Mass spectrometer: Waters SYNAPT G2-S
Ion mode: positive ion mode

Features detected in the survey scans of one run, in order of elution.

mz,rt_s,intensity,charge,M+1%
249.183,493,9.8e2,-,-
367.244,493,7.3e2,-,-
265.177,493,3.3e2,-,-
233.077,493,3.0e2,-,-
207.110,493,2.9e2,-,-
243.887,493,2.6e2,-,-
286.311,497,1.9e3,-,-
271.188,497,1.5e3,-,-
241.177,497,8.0e2,-,-
403.362,497,7.8e2,-,-
317.209,497,3.9e2,-,-
213.109,497,2.8e2,-,-
195.121,497,2.6e2,-,-
104.071,497,2.1e2,-,-
149.082,497,1.8e2,-,-
100.957,501,2.5e3,-,-
320.256,501,1.6e3,-,-
315.194,501,1.3e3,-,-
284.330,501,1.2e3,-,-
200.201,501,8.7e2,-,-
329.208,501,7.6e2,-,-
165.991,501,6.1e2,-,-
243.122,501,2.9e2,-,-
333.203,501,2.2e2,-,-
195.138,501,1.7e2,-,-
100.511,505,8.3e2,-,-
116.973,505,3.5e2,-,-
128.957,505,2.5e2,-,-
318.241,509,1.8e3,-,-
126.960,509,6.8e2,-,-
102.955,509,5.0e2,-,-
279.231,509,4.6e2,-,-
365.230,509,3.1e2,-,-
178.123,509,2.7e2,-,-
385.178,514,1.5e3,-,-
282.279,514,1.3e3,-,-
263.198,514,6.9e2,-,-
174.090,514,5.1e2,-,-
401.155,514,4.3e2,-,-
101.965,514,3.2e2,-,-
162.103,514,2.3e2,-,-
430.388,517,1.8e3,-,-
383.309,517,5.1e2,-,-
143.959,517,5.0e2,-,-
167.987,517,2.9e2,-,-
610.353,521,2.7e3,-,-
638.386,521,2.0e3,-,-
124.965,521,1.8e3,-,-
623.376,521,1.4e3,-,-
353.229,521,2.0e2,-,-
595.679,525,1.8e3,-,-
586.330,525,1.7e3,-,-
279.192,525,1.6e3,-,-
133.064,525,1.4e3,-,-
277.214,525,1.2e3,-,-
133.087,525,4.2e2,-,-
463.267,529,2.8e3,-,-
149.024,529,2.6e3,-,-
349.236,529,5.1e2,-,-
311.126,529,4.0e2,-,-
603.344,534,9.0e2,-,-
508.384,534,5.8e2,-,-
375.211,534,4.3e2,-,-
567.305,534,3.5e2,-,-
657.366,534,3.2e2,-,-
319.224,537,4.6e2,-,-
243.883,537,3.0e2,-,-
313.213,542,1.5e3,1,20
376.254,545,1.8e3,-,-
291.229,545,1.4e3,-,-
345.239,545,6.2e2,-,-
465.310,545,2.7e2,-,-
311.220,549,1.1e3,-,-
619.437,549,7.0e2,-,-
383.184,549,4.0e2,-,-
371.220,549,3.1e2,-,-
399.214,554,1.3e3,-,-
315.230,554,1.3e3,-,-
284.331,554,2.6e2,-,-
395.239,557,1.2e3,-,-
305.245,557,1.0e3,-,-
399.271,557,9.6e2,-,-
242.248,557,9.6e2,-,-
677.479,557,8.3e2,-,-
307.225,557,5.4e2,-,-
207.111,557,4.5e2,-,-
357.239,562,1.5e3,-,-
473.345,562,1.2e3,-,-
581.327,562,8.2e2,-,-
443.297,562,5.3e2,-,-
307.189,562,4.8e2,-,-
306.248,562,4.6e2,-,-
401.147,562,3.8e2,-,-
449.197,562,3.7e2,-,-
128.954,562,3.4e2,-,-
355.244,562,3.2e2,-,-
349.183,562,3.0e2,-,-
361.241,562,2.8e2,-,-
443.221,565,1.4e3,-,-
622.470,565,7.6e2,-,-
